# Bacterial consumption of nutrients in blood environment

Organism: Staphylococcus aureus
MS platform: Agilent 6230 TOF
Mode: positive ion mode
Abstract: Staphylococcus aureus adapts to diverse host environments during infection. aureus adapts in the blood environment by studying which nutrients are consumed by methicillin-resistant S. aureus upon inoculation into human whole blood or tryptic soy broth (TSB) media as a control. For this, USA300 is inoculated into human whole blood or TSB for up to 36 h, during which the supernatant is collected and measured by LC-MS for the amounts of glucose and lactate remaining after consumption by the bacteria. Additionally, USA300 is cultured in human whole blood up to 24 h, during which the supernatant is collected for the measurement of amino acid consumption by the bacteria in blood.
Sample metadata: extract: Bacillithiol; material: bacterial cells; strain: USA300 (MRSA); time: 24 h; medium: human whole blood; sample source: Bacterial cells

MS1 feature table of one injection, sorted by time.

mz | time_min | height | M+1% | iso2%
173.077 | 19.24 | 4.4e4 | - | -
200.053 | 19.24 | 1.5e4 | - | -
56.976 | 19.26 | 1.6e4 | - | -
212.100 | 19.26 | 9.7e3 | - | -
296.156 | 19.26 | 9.0e3 | - | -
112.552 | 19.28 | 1.7e4 | - | -
279.112 | 19.28 | 1.4e4 | - | -
313.161 | 19.28 | 1.0e4 | - | -
147.000 | 19.28 | 9.0e3 | - | -
175.039 | 19.29 | 8.4e3 | - | -
327.126 | 19.31 | 1.1e4 | - | -
315.029 | 19.33 | 1.1e4 | - | -
312.150 | 19.33 | 9.3e3 | - | -
329.157 | 19.33 | 8.9e3 | - | -
204.125 | 19.34 | 9.8e3 | - | -
322.190 | 19.36 | 1.7e4 | - | -
291.105 | 19.36 | 1.1e4 | - | -
240.124 | 19.36 | 1.0e4 | - | -
158.012 | 19.38 | 8.9e3 | - | -
115.047 | 19.39 | 3.4e4 | - | -
232.106 | 19.39 | 1.7e4 | - | -
92.068 | 19.39 | 1.4e4 | - | -
185.595 | 19.39 | 1.1e4 | - | -
268.123 | 19.39 | 1.0e4 | - | -
325.155 | 19.41 | 7.8e3 | - | -
228.098 | 19.43 | 3.2e4 | - | -
307.114 | 19.43 | 1.5e4 | - | -
185.597 | 19.43 | 1.2e4 | - | -
236.116 | 19.43 | 1.1e4 | - | -
115.551 | 19.43 | 7.9e3 | - | -
121.553 | 19.43 | 7.7e3 | - | -
269.117 | 19.44 | 5.2e4 | - | -
352.959 | 19.44 | 8.9e3 | - | -
299.100 | 19.44 | 7.7e3 | - | -
278.214 | 19.46 | 1.8e4 | - | -
204.031 | 19.48 | 7.8e3 | - | -
291.101 | 19.53 | 1.0e4 | - | -
212.103 | 19.53 | 9.9e3 | - | -
325.150 | 19.53 | 8.6e3 | - | -
76.038 | 19.54 | 2.1e4 | - | -
235.108 | 19.54 | 1.4e4 | - | -
262.095 | 19.54 | 1.4e4 | - | -
293.132 | 19.56 | 2.0e4 | - | -
159.011 | 19.58 | 2.3e4 | - | -
270.118 | 19.58 | 1.1e4 | - | -
178.119 | 19.58 | 9.4e3 | - | -
322.184 | 19.59 | 1.7e4 | - | -
176.041 | 19.61 | 1.2e4 | - | -
277.117 | 19.61 | 1.1e4 | - | -
268.126 | 19.61 | 1.1e4 | - | -
126.567 | 19.61 | 7.8e3 | - | -
132.080 | 19.63 | 2.9e4 | - | -
254.114 | 19.63 | 1.0e4 | - | -
150.124 | 19.63 | 9.7e3 | - | -
115.080 | 19.66 | 1.4e4 | - | -
199.127 | 19.66 | 9.0e3 | - | -
295.155 | 19.68 | 3.7e4 | - | -
241.093 | 19.68 | 3.7e4 | - | -
179.541 | 19.68 | 1.1e4 | - | -
153.073 | 19.68 | 1.1e4 | - | -
328.969 | 19.68 | 1.0e4 | - | -
266.111 | 19.68 | 8.1e3 | - | -
216.085 | 19.69 | 9.7e3 | - | -
248.087 | 19.71 | 1.3e4 | - | -
108.106 | 19.71 | 9.5e3 | - | -
254.109 | 19.71 | 9.2e3 | - | -
321.024 | 19.71 | 8.9e3 | - | -
215.116 | 19.73 | 2.7e4 | - | -
305.115 | 19.73 | 1.2e4 | - | -
232.152 | 19.74 | 9.2e3 | - | -
307.118 | 19.76 | 1.7e4 | - | -
362.977 | 19.76 | 8.3e3 | - | -
104.059 | 19.78 | 1.0e4 | - | -
216.083 | 19.78 | 8.6e3 | - | -
313.159 | 19.79 | 1.2e4 | - | -
276.089 | 19.79 | 9.6e3 | - | -
199.127 | 19.79 | 8.0e3 | - | -
218.149 | 19.83 | 7.7e3 | - | -
159.013 | 19.84 | 2.1e4 | - | -
175.039 | 19.84 | 8.7e3 | - | -
112.552 | 19.86 | 1.6e4 | - | -
394.992 | 19.86 | 1.0e4 | - | -
205.056 | 19.88 | 1.6e4 | - | -
246.067 | 19.89 | 2.4e4 | - | -
229.116 | 19.89 | 2.3e4 | - | -
273.082 | 19.89 | 1.0e4 | - | -
147.001 | 19.89 | 8.8e3 | - | -
297.152 | 19.91 | 1.2e4 | - | -
246.123 | 19.93 | 1.5e4 | - | -
323.157 | 19.93 | 9.2e3 | - | -
262.098 | 19.94 | 1.4e4 | - | -
325.153 | 19.94 | 8.2e3 | - | -
158.010 | 19.96 | 9.3e3 | - | -
199.083 | 19.98 | 1.2e4 | - | -
219.054 | 19.98 | 8.4e3 | - | -
235.104 | 19.99 | 1.5e4 | - | -
337.055 | 19.99 | 1.2e4 | - | -
302.971 | 19.99 | 1.1e4 | - | -
154.071 | 19.99 | 7.9e3 | - | -
325.154 | 20.01 | 8.1e3 | - | -
269.118 | 20.03 | 5.4e4 | - | -
84.995 | 20.04 | 1.9e4 | - | -
315.026 | 20.08 | 1.2e4 | - | -
322.190 | 20.09 | 1.6e4 | - | -
240.125 | 20.09 | 1.0e4 | - | -
113.049 | 20.09 | 9.4e3 | - | -
224.104 | 20.09 | 8.3e3 | - | -
171.089 | 20.11 | 2.2e4 | - | -
272.100 | 20.11 | 1.1e4 | - | -
254.113 | 20.11 | 9.7e3 | - | -
252.987 | 20.11 | 8.9e3 | - | -
281.131 | 20.14 | 1.4e4 | - | -
325.158 | 20.14 | 8.2e3 | - | -
276.993 | 20.14 | 7.7e3 | - | -
172.087 | 20.16 | 1.1e4 | - | -
327.135 | 20.18 | 1.4e4 | - | -
142.069 | 20.21 | 1.1e4 | - | -
291.108 | 20.21 | 1.1e4 | - | -
323.152 | 20.21 | 9.8e3 | - | -
232.107 | 20.23 | 1.6e4 | - | -
192.065 | 20.23 | 1.6e4 | - | -
176.043 | 20.23 | 1.1e4 | - | -
175.031 | 20.23 | 8.8e3 | - | -
241.091 | 20.24 | 3.4e4 | - | -
337.049 | 20.26 | 1.1e4 | - | -
270.117 | 20.26 | 1.1e4 | - | -
108.106 | 20.26 | 9.9e3 | - | -
246.123 | 20.28 | 1.5e4 | - | -
248.086 | 20.28 | 1.3e4 | - | -
172.090 | 20.28 | 1.2e4 | - | -
277.118 | 20.28 | 1.2e4 | - | -
159.010 | 20.31 | 2.0e4 | - | -
270.114 | 20.31 | 1.3e4 | - | -
199.083 | 20.33 | 1.2e4 | - | -
189.061 | 20.33 | 9.0e3 | - | -
266.113 | 20.33 | 8.1e3 | - | -
285.113 | 20.36 | 1.6e4 | - | -
278.214 | 20.36 | 1.6e4 | - | -
262.092 | 20.36 | 1.3e4 | - | -
76.036 | 20.38 | 2.4e4 | - | -
315.028 | 20.38 | 1.1e4 | - | -
142.071 | 20.38 | 9.8e3 | - | -
296.156 | 20.38 | 9.6e3 | - | -
337.054 | 20.39 | 1.2e4 | - | -
297.150 | 20.41 | 1.3e4 | - | -
273.081 | 20.41 | 1.0e4 | - | -
309.138 | 20.43 | 1.6e4 | - | -
189.065 | 20.43 | 9.0e3 | - | -
316.977 | 20.43 | 8.4e3 | - | -
130.536 | 20.43 | 8.0e3 | - | -
235.107 | 20.44 | 1.4e4 | - | -
172.086 | 20.44 | 1.1e4 | - | -
236.119 | 20.44 | 1.0e4 | - | -
216.088 | 20.46 | 9.5e3 | - | -
291.109 | 20.48 | 1.1e4 | - | -
142.068 | 20.48 | 1.1e4 | - | -
322.243 | 20.48 | 8.2e3 | - | -
92.066 | 20.49 | 1.5e4 | - | -
234.112 | 20.51 | 1.5e4 | - | -
248.084 | 20.51 | 1.4e4 | - | -
204.121 | 20.51 | 8.2e3 | - | -
203.063 | 20.53 | 2.3e4 | - | -
285.113 | 20.53 | 1.6e4 | - | -
270.116 | 20.53 | 1.2e4 | - | -
337.050 | 20.53 | 1.2e4 | - | -
280.166 | 20.53 | 1.2e4 | - | -
132.080 | 20.54 | 2.9e4 | - | -
281.132 | 20.54 | 1.4e4 | - | -
277.121 | 20.54 | 1.1e4 | - | -
252.989 | 20.54 | 9.3e3 | - | -
305.118 | 20.56 | 1.1e4 | - | -
276.990 | 20.56 | 9.3e3 | - | -
112.553 | 20.58 | 1.7e4 | - | -
319.139 | 20.59 | 9.4e3 | - | -
276.094 | 20.61 | 9.4e3 | - | -
145.006 | 20.61 | 8.3e3 | - | -
307.120 | 20.63 | 1.6e4 | - | -
240.123 | 20.63 | 1.0e4 | - | -
147.002 | 20.63 | 9.1e3 | - | -
302.129 | 20.63 | 8.6e3 | - | -
362.981 | 20.63 | 8.3e3 | - | -
278.145 | 20.64 | 1.0e4 | - | -
223.099 | 20.66 | 2.4e4 | - | -
325.155 | 20.66 | 8.9e3 | - | -
115.080 | 20.73 | 1.5e4 | - | -
185.597 | 20.73 | 1.1e4 | - | -
232.104 | 20.74 | 1.5e4 | - | -
315.025 | 20.74 | 1.0e4 | - | -
280.173 | 20.76 | 1.3e4 | - | -
182.098 | 20.78 | 2.2e4 | - | -
322.189 | 20.78 | 1.6e4 | - | -
277.128 | 20.78 | 1.3e4 | - | -
205.057 | 20.79 | 1.8e4 | - | -
345.016 | 20.79 | 8.1e3 | - | -
192.066 | 20.81 | 1.4e4 | - | -
323.162 | 20.81 | 1.0e4 | - | -
276.094 | 20.81 | 9.7e3 | - | -
199.127 | 20.81 | 9.1e3 | - | -
323.157 | 20.83 | 1.0e4 | - | -
240.126 | 20.83 | 1.0e4 | - | -
254.117 | 20.83 | 9.5e3 | - | -
321.026 | 20.83 | 9.2e3 | - | -
266.111 | 20.83 | 8.3e3 | - | -
212.105 | 20.86 | 1.0e4 | - | -
224.106 | 20.86 | 9.4e3 | - | -
233.075 | 20.88 | 1.8e4 | - | -
272.967 | 20.88 | 1.1e4 | - | -
199.084 | 20.89 | 1.2e4 | - | -
196.095 | 20.93 | 1.6e4 | - | -
270.118 | 20.93 | 1.2e4 | - | -
212.102 | 20.93 | 1.0e4 | - | -
268.127 | 20.93 | 9.7e3 | - | -
321.028 | 20.93 | 8.4e3 | - | -
219.057 | 20.94 | 1.0e4 | - | -
232.107 | 20.96 | 1.7e4 | - | -
297.150 | 20.96 | 1.2e4 | - | -
219.053 | 20.96 | 8.9e3 | - | -
266.106 | 20.96 | 8.1e3 | - | -
264.108 | 20.96 | 7.9e3 | - | -
233.079 | 20.98 | 1.7e4 | - | -
352.955 | 20.98 | 1.0e4 | - | -
113.046 | 20.99 | 1.1e4 | - | -
235.105 | 21.03 | 1.5e4 | - | -
269.118 | 21.04 | 4.8e4 | - | -
171.089 | 21.04 | 2.0e4 | - | -
142.071 | 21.04 | 1.1e4 | - | -
264.114 | 21.04 | 7.8e3 | - | -
130.536 | 21.06 | 8.6e3 | - | -
154.072 | 21.06 | 8.4e3 | - | -
362.978 | 21.06 | 7.8e3 | - | -
233.082 | 21.08 | 1.7e4 | - | -
272.099 | 21.08 | 1.2e4 | - | -
254.114 | 21.08 | 9.3e3 | - | -
279.691 | 21.09 | 1.5e4 | - | -
235.109 | 21.09 | 1.4e4 | - | -
281.131 | 21.09 | 1.4e4 | - | -
262.097 | 21.11 | 1.3e4 | - | -
288.112 | 21.11 | 1.2e4 | - | -
236.119 | 21.13 | 1.1e4 | - | -
299.104 | 21.13 | 7.8e3 | - | -
264.110 | 21.13 | 7.7e3 | - | -
241.093 | 21.14 | 3.3e4 | - | -
147.981 | 21.14 | 7.8e3 | - | -
322.189 | 21.16 | 1.6e4 | - | -
278.145 | 21.18 | 1.0e4 | - | -
219.054 | 21.19 | 9.2e3 | - | -
269.119 | 21.21 | 4.9e4 | - | -
276.095 | 21.21 | 8.9e3 | - | -
295.207 | 21.23 | 2.0e4 | - | -
233.082 | 21.23 | 1.7e4 | - | -
192.068 | 21.23 | 1.5e4 | - | -
246.067 | 21.24 | 2.4e4 | - | -
322.185 | 21.24 | 1.7e4 | - | -
232.104 | 21.24 | 1.7e4 | - | -
170.074 | 21.24 | 1.6e4 | - | -
200.007 | 21.26 | 1.9e4 | - | -
296.155 | 21.26 | 1.0e4 | - | -
104.059 | 21.26 | 9.5e3 | - | -
216.086 | 21.26 | 9.5e3 | - | -
280.173 | 21.28 | 1.3e4 | - | -
277.131 | 21.28 | 1.2e4 | - | -
185.598 | 21.29 | 1.3e4 | - | -
172.090 | 21.31 | 1.2e4 | - | -
291.106 | 21.31 | 1.2e4 | - | -
315.030 | 21.31 | 1.1e4 | - | -
313.160 | 21.33 | 1.2e4 | - | -
76.036 | 21.34 | 2.3e4 | - | -
277.125 | 21.34 | 1.3e4 | - | -
240.122 | 21.34 | 9.9e3 | - | -
147.003 | 21.34 | 9.1e3 | - | -
206.150 | 21.36 | 1.5e4 | - | -
142.068 | 21.36 | 1.1e4 | - | -
189.065 | 21.36 | 8.6e3 | - | -
246.123 | 21.38 | 1.5e4 | - | -
280.168 | 21.41 | 1.2e4 | - | -
172.088 | 21.41 | 1.1e4 | - | -
171.088 | 21.43 | 2.1e4 | - | -
262.097 | 21.43 | 1.4e4 | - | -
323.156 | 21.43 | 1.0e4 | - | -
233.081 | 21.44 | 1.7e4 | - | -
112.552 | 21.44 | 1.6e4 | - | -
229.119 | 21.46 | 2.3e4 | - | -
182.097 | 21.46 | 2.0e4 | - | -
305.117 | 21.46 | 1.1e4 | - | -
212.104 | 21.46 | 9.7e3 | - | -
266.113 | 21.46 | 8.5e3 | - | -
159.012 | 21.47 | 2.2e4 | - | -
254.117 | 21.47 | 1.0e4 | - | -
270.119 | 21.49 | 1.3e4 | - | -
133.559 | 21.49 | 8.0e3 | - | -
241.097 | 21.51 | 3.7e4 | - | -
322.189 | 21.51 | 1.7e4 | - | -
280.172 | 21.51 | 1.4e4 | - | -
206.153 | 21.51 | 1.3e4 | - | -
175.032 | 21.51 | 8.5e3 | - | -
316.977 | 21.51 | 8.2e3 | - | -
399.247 | 21.51 | 7.7e3 | - | -
263.090 | 21.52 | 2.2e4 | - | -
142.068 | 21.52 | 1.1e4 | - | -
272.967 | 21.52 | 9.2e3 | - | -
252.989 | 21.54 | 9.1e3 | - | -
278.214 | 21.56 | 1.6e4 | - | -
115.082 | 21.56 | 1.5e4 | - | -
269.118 | 21.57 | 5.3e4 | - | -
113.048 | 21.57 | 1.1e4 | - | -
240.124 | 21.57 | 9.9e3 | - | -
191.068 | 21.59 | 1.8e4 | - | -
305.116 | 21.61 | 1.3e4 | - | -
325.155 | 21.61 | 9.5e3 | - | -
175.040 | 21.61 | 8.9e3 | - | -
362.981 | 21.61 | 8.0e3 | - | -
302.971 | 21.62 | 1.1e4 | - | -
216.084 | 21.62 | 9.3e3 | - | -
147.000 | 21.62 | 8.4e3 | - | -
264.110 | 21.62 | 7.7e3 | - | -
56.975 | 21.64 | 1.6e4 | - | -
272.101 | 21.64 | 1.1e4 | - | -
323.158 | 21.67 | 1.0e4 | - | -
199.084 | 21.69 | 1.1e4 | - | -
248.089 | 21.71 | 1.4e4 | - | -
352.957 | 21.71 | 1.1e4 | - | -
153.074 | 21.71 | 1.0e4 | - | -
224.104 | 21.71 | 9.3e3 | - | -
345.016 | 21.71 | 8.0e3 | - | -
235.110 | 21.72 | 1.5e4 | - | -
216.088 | 21.74 | 1.0e4 | - | -
278.203 | 21.77 | 1.8e4 | - | -
159.009 | 21.79 | 1.9e4 | - | -
327.133 | 21.79 | 1.4e4 | - | -
147.002 | 21.81 | 8.2e3 | - | -
291.107 | 21.82 | 1.2e4 | - | -
172.087 | 21.84 | 1.0e4 | - | -
290.129 | 21.84 | 7.8e3 | - | -
159.011 | 21.86 | 1.9e4 | - | -
233.078 | 21.86 | 1.8e4 | - | -
196.096 | 21.86 | 1.6e4 | - | -
325.157 | 21.86 | 9.8e3 | - | -
276.992 | 21.86 | 8.8e3 | - | -
316.977 | 21.86 | 7.9e3 | - | -
228.098 | 21.87 | 3.2e4 | - | -
240.124 | 21.87 | 1.1e4 | - | -
329.157 | 21.87 | 1.0e4 | - | -
266.107 | 21.87 | 8.5e3 | - | -
352.952 | 21.89 | 9.4e3 | - | -
154.072 | 21.91 | 7.8e3 | - | -
325.153 | 21.92 | 9.5e3 | - | -
319.138 | 21.92 | 8.5e3 | - | -
273.087 | 21.94 | 1.2e4 | - | -
182.099 | 21.96 | 2.2e4 | - | -
285.118 | 21.96 | 1.7e4 | - | -
112.552 | 21.96 | 1.6e4 | - | -
199.079 | 21.96 | 1.2e4 | - | -
212.106 | 21.96 | 9.8e3 | - | -
92.067 | 21.97 | 1.5e4 | - | -
270.117 | 21.97 | 1.2e4 | - | -
254.112 | 21.97 | 9.3e3 | - | -
273.164 | 21.97 | 7.8e3 | - | -
210.099 | 22.02 | 2.2e4 | - | -
319.143 | 22.02 | 8.6e3 | - | -
189.064 | 22.04 | 8.7e3 | - | -
159.012 | 22.06 | 2.0e4 | - | -
233.081 | 22.06 | 1.7e4 | - | -
192.069 | 22.09 | 1.5e4 | - | -
305.121 | 22.09 | 1.2e4 | - | -
296.158 | 22.11 | 1.1e4 | - | -
273.077 | 22.11 | 1.0e4 | - | -
159.077 | 22.11 | 8.2e3 | - | -
256.116 | 22.11 | 7.8e3 | - | -
279.126 | 22.12 | 1.6e4 | - | -
278.146 | 22.16 | 1.0e4 | - | -
351.182 | 22.16 | 8.0e3 | - | -
266.118 | 22.16 | 8.0e3 | - | -
232.107 | 22.17 | 1.7e4 | - | -
200.032 | 22.17 | 1.5e4 | - | -
313.158 | 22.17 | 1.1e4 | - | -
235.111 | 22.19 | 1.5e4 | - | -
262.099 | 22.19 | 1.3e4 | - | -
149.578 | 22.19 | 1.3e4 | - | -
276.089 | 22.19 | 1.0e4 | - | -
252.988 | 22.19 | 9.4e3 | - | -
323.154 | 22.21 | 1.1e4 | - | -
182.095 | 22.22 | 2.1e4 | - | -
337.052 | 22.22 | 1.3e4 | - | -
302.970 | 22.22 | 1.2e4 | - | -
264.112 | 22.22 | 7.8e3 | - | -
270.121 | 22.24 | 1.2e4 | - | -
113.047 | 22.24 | 1.0e4 | - | -
147.000 | 22.24 | 8.7e3 | - | -
322.190 | 22.26 | 1.6e4 | - | -
280.168 | 22.26 | 1.3e4 | - | -
272.102 | 22.26 | 1.2e4 | - | -
273.084 | 22.26 | 1.1e4 | - | -
254.114 | 22.26 | 9.7e3 | - | -
175.034 | 22.26 | 8.4e3 | - | -
216.088 | 22.27 | 1.0e4 | - | -
104.059 | 22.29 | 9.5e3 | - | -
219.136 | 22.29 | 7.7e3 | - | -
189.061 | 22.31 | 9.3e3 | - | -
321.025 | 22.31 | 7.7e3 | - | -
195.097 | 22.32 | 4.2e4 | - | -
